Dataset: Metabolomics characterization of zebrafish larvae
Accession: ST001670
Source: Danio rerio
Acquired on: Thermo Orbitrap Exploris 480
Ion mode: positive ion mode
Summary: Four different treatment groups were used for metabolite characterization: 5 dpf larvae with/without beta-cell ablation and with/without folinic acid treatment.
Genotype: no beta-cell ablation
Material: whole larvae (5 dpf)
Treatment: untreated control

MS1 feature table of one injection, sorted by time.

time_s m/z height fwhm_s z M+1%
117 436.309 1.3e5 7 - -
117 271.054 1.3e5 3 - -
117 373.215 1.2e5 4 - -
117 479.345 1.2e5 4 2 56
117 378.172 1.2e5 6 - -
117 325.201 1.2e5 6 - -
117 231.174 1.0e5 4 - -
117 750.536 1.0e5 9 - -
117 680.480 9.8e4 10 - -
117 261.069 9.7e4 4 - -
117 354.150 9.1e4 4 - -
117 404.283 9.0e4 9 - -
117 372.220 8.8e4 4 - -
117 530.379 8.7e4 6 - -
117 374.236 8.7e4 12 - -
117 632.474 8.4e4 8 - -
117 480.278 7.9e4 4 - -
119 330.173 6.4e5 6 1 20
119 318.173 2.4e5 7 - -
119 342.137 1.0e5 6 - -
120 456.242 5.4e5 5 1 25
120 492.311 3.8e5 5 1 31
120 867.517 2.8e5 8 1 50
120 849.507 2.2e5 8 1 52
120 342.191 1.6e5 6 - -
120 454.262 1.0e5 7 - -
120 708.614 9.7e4 9 1 51
120 889.499 8.5e4 8 1 57
120 295.190 8.5e4 6 - -
121 814.586 3.1e5 8 1 48
121 599.310 1.1e5 5 - -
121 344.153 9.8e4 6 - -
121 473.268 8.8e4 5 - -
121 351.076 7.4e5 7 1 12
121 308.189 7.0e5 6 1 14
121 165.091 5.6e5 6 1 8
121 306.173 5.2e5 6 1 17
121 358.186 4.8e5 4 1 24
121 788.573 4.5e5 8 1 49
121 408.220 3.8e5 8 1 22
121 426.231 2.7e5 7 1 26
121 381.170 2.6e5 4 1 19
121 304.158 2.3e5 6 - -
121 392.247 2.0e5 8 - -
121 271.119 1.7e5 8 - -
121 408.278 1.7e5 5 - -
121 481.298 1.7e5 4 - -
121 400.215 1.6e5 6 - -
121 328.157 1.6e5 7 - -
121 788.654 1.5e5 8 - -
121 363.159 1.4e5 6 - -
121 532.330 1.2e5 6 1 37
121 428.246 1.2e5 7 - -
121 866.620 1.2e5 8 1 38
121 398.198 1.1e5 6 - -
121 402.195 1.1e5 4 - -
121 166.086 1.1e5 10 - -
121 362.142 9.6e4 5 - -
121 380.116 9.2e4 5 - -
121 889.651 8.5e4 21 1 53
121 294.155 8.2e4 8 - -
122 85.076 6.9e5 3 - -
122 294.173 5.4e5 3 1 11
122 378.231 4.4e5 7 1 17
122 454.226 4.4e5 6 1 31
122 454.389 4.2e5 4 1 30
122 428.210 4.1e5 5 1 22
122 401.342 4.0e5 4 1 29
122 292.158 3.9e5 3 - -
122 376.252 3.6e5 3 1 22
122 278.142 3.6e5 6 - -
122 364.216 3.5e5 6 1 19
122 462.174 3.3e5 6 1 32
122 330.246 3.3e5 6 - -
122 302.142 3.0e5 3 - -
122 426.195 3.0e5 3 1 28
122 282.137 2.9e5 4 - -
122 376.216 2.8e5 7 1 18
122 380.247 2.8e5 6 1 23
122 124.087 2.7e5 3 - -
122 316.121 2.5e5 3 - -
122 280.158 2.5e5 7 - -
122 318.137 2.5e5 4 - -
122 87.625 2.3e5 49 - -
122 394.262 1.8e5 5 - -
122 330.137 1.7e5 6 - -
122 256.090 1.7e5 3 - -
122 501.359 1.5e5 4 - -
122 424.215 1.4e5 6 - -
122 590.388 1.4e5 8 - -
122 233.190 1.4e5 6 - -
122 372.184 1.4e5 12 - -
122 349.143 1.4e5 4 - -
122 470.257 1.3e5 10 1 31
122 800.616 1.3e5 14 - -
122 706.510 1.2e5 4 1 31
122 390.231 1.2e5 6 - -
122 446.073 1.1e5 3 - -
122 344.262 1.1e5 6 - -
122 676.499 1.1e5 4 - -
122 591.395 1.1e5 8 - -
122 404.247 1.1e5 8 - -
122 342.173 1.0e5 6 - -
122 452.247 1.0e5 9 - -
122 358.278 9.7e4 6 - -
122 618.458 9.6e4 4 - -
122 402.231 9.2e4 5 - -
122 290.142 8.6e4 6 - -
122 259.169 8.6e4 5 - -
122 274.274 8.1e4 10 - -
122 232.027 8.1e4 5 - -
124 172.072 5.8e5 6 1 6
124 466.176 3.0e5 6 1 23
124 449.149 2.6e5 5 1 25
124 520.331 1.3e5 6 1 33
124 314.106 8.4e4 5 - -
125 249.000 4.8e5 6 1 7
125 383.331 3.8e5 6 1 29
125 276.126 2.7e5 7 1 23
125 274.011 1.4e5 6 - -
125 816.600 1.3e5 11 1 54
125 169.043 1.3e5 6 - -
125 304.121 1.2e5 6 - -
125 402.158 8.2e4 5 - -
126 376.143 2.7e5 6 1 18
126 444.242 1.5e5 10 - -
126 346.168 2.1e5 8 1 19
126 430.262 9.4e4 7 - -
127 451.165 4.7e5 7 1 20
127 366.231 1.8e5 8 1 14
127 374.200 1.7e5 11 - -
127 253.086 1.7e5 6 1 22
127 468.191 1.2e5 6 - -
127 466.120 1.1e5 6 - -
127 266.142 8.9e4 7 - -
128 548.325 2.3e5 16 - -
128 334.169 1.5e5 6 - -
129 362.200 1.7e5 8 1 14
130 334.205 7.2e5 6 - -
130 350.200 6.9e5 6 1 14
130 260.168 5.4e5 6 1 14
130 284.122 5.0e5 6 - -
130 320.153 4.3e5 5 1 14
130 322.168 3.6e5 6 1 17
130 392.186 3.6e5 7 1 28
130 352.215 3.3e5 8 1 17
130 348.184 3.1e5 11 - -
130 312.217 3.0e5 6 1 16
130 250.111 2.5e5 6 - -
130 330.137 2.3e5 6 - -
130 252.126 1.9e5 4 - -
130 264.126 1.8e5 7 - -
130 384.149 1.7e5 3 1 40
130 253.122 1.7e5 4 - -
130 370.145 1.5e5 5 - -
130 274.184 1.5e5 6 - -
130 370.259 1.4e5 14 - -
130 353.269 1.4e5 6 - -
130 299.258 1.3e5 5 - -
130 346.132 9.7e4 6 - -
130 344.152 9.6e4 7 - -
130 350.163 9.5e4 6 - -
130 442.226 9.2e4 10 - -
130 375.159 9.0e4 5 - -
130 335.258 8.6e4 5 - -
130 357.146 8.3e4 8 - -
130 352.134 8.2e4 4 - -
130 430.380 6.7e5 6 1 34
130 429.373 5.2e5 5 - -
130 341.154 3.6e5 6 1 32
130 426.195 3.1e5 6 1 23
130 610.432 2.3e5 6 1 40
130 625.451 2.0e5 6 - -
130 323.143 1.2e5 8 - -
130 340.194 8.4e4 7 - -
131 381.146 9.8e4 5 - -
132 414.285 1.2e5 7 - -
132 360.274 1.2e5 6 - -
132 606.413 8.7e4 5 1 53
133 624.447 5.7e5 6 - -
133 320.189 4.8e5 8 - -
133 336.184 4.0e5 5 1 18
133 385.274 3.8e5 7 - -
133 306.173 3.5e5 6 - -
133 786.529 3.0e5 8 1 47
133 499.353 2.8e5 5 1 39
133 318.173 2.5e5 5 - -
133 335.220 2.1e5 5 - -
133 338.200 2.0e5 8 - -
133 299.162 1.9e5 4 - -
133 272.222 1.6e5 14 - -
133 596.415 1.5e5 5 1 42
133 597.488 1.4e5 8 - -
133 271.227 1.3e5 14 - -
133 372.147 1.2e5 3 - -
133 327.253 1.1e5 10 - -
133 682.540 1.1e5 22 - -
133 309.243 1.0e5 12 - -
133 349.199 8.1e4 5 - -
133 309.206 7.4e5 11 1 19
133 313.238 5.6e5 8 1 18
133 328.212 3.9e5 10 1 23
133 349.274 1.8e5 11 - -
133 358.295 1.3e5 7 - -
133 434.312 9.7e4 5 - -
133 314.132 8.5e4 4 - -
133 404.100 8.0e4 3 - -
134 326.196 6.1e5 6 1 19
134 398.241 3.3e5 5 - -
134 812.544 3.0e5 9 1 56
134 344.279 1.1e5 9 - -
134 538.244 8.9e4 4 - -
135 281.211 3.2e5 11 - -
135 564.321 3.1e5 5 1 33
135 574.315 2.4e5 7 - -
135 328.248 2.2e5 9 - -
135 299.222 1.5e5 11 - -
135 473.338 1.3e5 5 1 50
135 310.201 1.1e5 10 - -
135 332.243 1.0e5 7 - -
135 809.544 9.9e4 6 - -
135 414.215 9.0e4 4 - -
135 506.192 7.5e5 7 1 32
135 475.339 5.2e5 7 1 24
135 407.302 5.1e5 6 1 26
135 329.153 3.3e5 7 - -
135 539.277 3.1e5 5 1 28
135 751.510 2.9e5 4 1 45
135 621.400 2.2e5 7 - -
135 255.195 2.1e5 12 - -
135 317.211 2.0e5 7 - -
135 209.096 1.7e5 5 - -
135 623.504 1.7e5 12 - -
135 622.405 1.6e5 7 - -
135 484.399 1.5e5 5 - -
135 458.311 1.4e5 5 - -
135 640.442 1.3e5 7 - -
135 250.119 1.1e5 6 - -
135 253.195 1.1e5 4 - -
135 149.060 1.1e5 3 - -
135 305.211 9.9e4 10 - -
135 355.248 9.0e4 6 - -
136 497.293 7.3e5 7 1 27
136 555.297 6.7e5 7 1 27
136 564.356 3.7e5 7 1 29
136 452.322 1.4e5 6 - -
136 159.117 1.4e5 11 - -
136 403.134 1.3e5 5 - -
136 358.259 1.2e5 10 - -
136 392.254 9.9e4 5 - -
136 532.331 9.7e4 4 - -
136 369.182 8.3e4 4 - -
136 578.373 7.9e4 5 - -
137 325.201 8.0e5 9 1 13
137 294.206 3.8e5 7 1 23
137 300.217 3.3e5 8 - -
137 293.175 2.6e5 13 - -
137 406.205 2.1e5 7 - -
137 381.315 2.0e5 7 - -
137 237.112 1.9e5 8 - -
137 302.160 1.9e5 8 - -
137 314.232 1.5e5 7 - -
137 137.587 1.2e5 5 - -
137 342.191 9.9e4 7 - -
137 836.544 8.8e4 4 - -
137 285.206 7.6e5 9 1 18
137 344.243 4.8e5 13 1 22
137 283.190 4.7e5 9 1 22
137 269.086 4.1e5 7 - -
137 342.227 3.5e5 9 1 30
137 453.357 3.3e5 6 - -
137 279.196 2.5e5 11 - -
137 265.180 2.4e5 9 - -
137 337.198 2.3e5 7 - -
137 316.248 2.2e5 9 - -
137 390.195 2.0e5 8 - -
137 286.238 2.0e5 7 - -
137 427.353 1.9e5 5 - -
137 257.057 1.8e5 4 - -
137 330.229 1.7e5 13 - -
137 318.228 1.5e5 13 - -
137 346.259 1.5e5 15 - -
137 263.201 1.5e5 12 - -
137 452.374 1.3e5 6 - -
137 291.232 1.3e5 5 - -
137 376.192 1.2e5 5 - -
137 444.297 1.1e5 5 - -
137 571.271 1.1e5 5 - -
137 305.248 1.0e5 5 - -
137 386.254 9.5e4 11 - -
137 343.169 9.3e4 5 - -
137 388.270 8.8e4 7 - -
137 298.201 8.8e4 7 - -
138 372.128 5.8e5 9 - -
138 241.180 4.1e5 6 - -
138 313.201 3.7e5 7 - -
138 311.222 3.0e5 17 - -
138 286.201 2.3e5 8 - -
138 97.834 2.3e5 6 - -
138 239.201 1.9e5 9 - -
138 193.101 1.9e5 9 - -
138 297.082 1.8e5 11 - -
138 222.103 1.8e5 5 - -
138 473.266 1.6e5 5 - -
138 201.033 1.5e5 3 - -
138 256.154 1.5e5 7 - -
138 446.254 1.5e5 6 - -
138 366.249 1.4e5 5 - -
138 337.237 1.3e5 10 - -
138 341.196 1.3e5 13 - -
138 416.301 1.1e5 10 - -
138 323.258 1.1e5 7 - -
138 374.217 1.1e5 14 - -
138 292.157 1.1e5 3 - -
138 356.243 9.9e4 5 - -
138 319.227 9.7e4 9 - -
138 374.254 8.6e4 7 - -
138 341.232 8.2e4 7 - -
139 776.655 7.6e5 9 - -
139 295.190 6.8e5 9 1 17
139 297.243 5.0e5 8 1 25
139 250.180 4.7e5 6 - -
139 249.185 3.8e5 8 - -
139 258.170 3.6e5 9 - -
139 269.175 3.3e5 13 - -
139 300.180 3.2e5 8 - -
139 460.270 2.9e5 6 - -
139 345.185 2.8e5 8 - -
139 358.222 2.3e5 9 - -
139 274.084 2.2e5 5 - -
139 326.232 1.9e5 7 - -
139 502.338 1.5e5 7 - -
139 283.227 1.5e5 9 - -
139 232.137 1.5e5 7 - -
139 165.078 1.3e5 5 - -
139 323.222 1.3e5 11 - -
139 223.112 1.2e5 8 - -
139 301.217 1.1e5 6 - -
139 324.184 9.7e4 11 - -
139 712.492 9.4e4 8 - -
139 333.206 8.5e4 5 - -
139 277.180 5.3e5 7 1 21
139 166.086 5.1e5 5 - -
139 288.217 4.1e5 10 - -
139 339.253 3.7e5 9 - -
139 302.150 2.9e5 6 - -
139 291.195 2.7e5 9 - -
139 281.139 2.6e5 9 - -
139 299.185 2.6e5 13 - -
139 307.190 2.2e5 12 - -
139 187.126 2.1e5 7 - -
139 582.599 2.0e5 9 - -
139 297.206 1.8e5 13 - -
139 323.185 1.7e5 11 - -
139 510.249 1.7e5 7 - -
139 332.170 1.7e5 9 - -
139 327.217 1.7e5 22 - -
139 334.053 1.6e5 5 - -
139 309.170 1.6e5 18 - -
139 321.243 1.5e5 11 - -
139 695.503 1.3e5 6 - -
139 265.216 1.2e5 11 - -
139 399.251 1.2e5 5 - -
139 308.207 1.2e5 3 - -
139 317.026 1.2e5 4 - -
139 320.243 1.1e5 6 - -
139 259.191 9.5e4 4 - -
139 307.227 8.4e4 9 - -
139 191.107 8.3e4 7 - -
140 311.179 6.5e5 5 1 32
140 256.227 5.1e5 5 - -
140 292.227 2.5e5 9 - -
140 293.211 2.4e5 16 - -
140 254.212 2.2e5 6 - -
140 237.185 2.1e5 14 - -
140 239.082 1.9e5 5 - -
140 244.154 1.9e5 11 - -
140 368.316 1.9e5 9 - -
140 373.131 1.8e5 8 - -
140 331.130 1.7e5 5 - -
140 330.191 1.7e5 9 - -
140 158.154 1.7e5 7 - -
140 852.518 1.6e5 5 - -
140 270.170 1.6e5 5 - -
140 258.206 1.5e5 7 - -
140 235.206 1.2e5 6 - -
140 788.664 1.1e5 8 - -
140 322.274 1.1e5 6 - -
140 227.164 9.8e4 9 - -
140 300.253 9.3e4 8 - -
140 335.258 9.1e4 5 - -
140 161.096 9.0e4 5 - -
141 332.235 7.3e5 8 1 23
141 272.186 6.8e5 5 - -
141 310.238 5.6e5 7 1 22
141 253.180 5.3e5 9 1 24
141 271.101 4.8e5 5 - -
141 277.201 4.7e5 5 - -
141 267.159 4.4e5 12 - -
141 271.190 4.4e5 9 - -
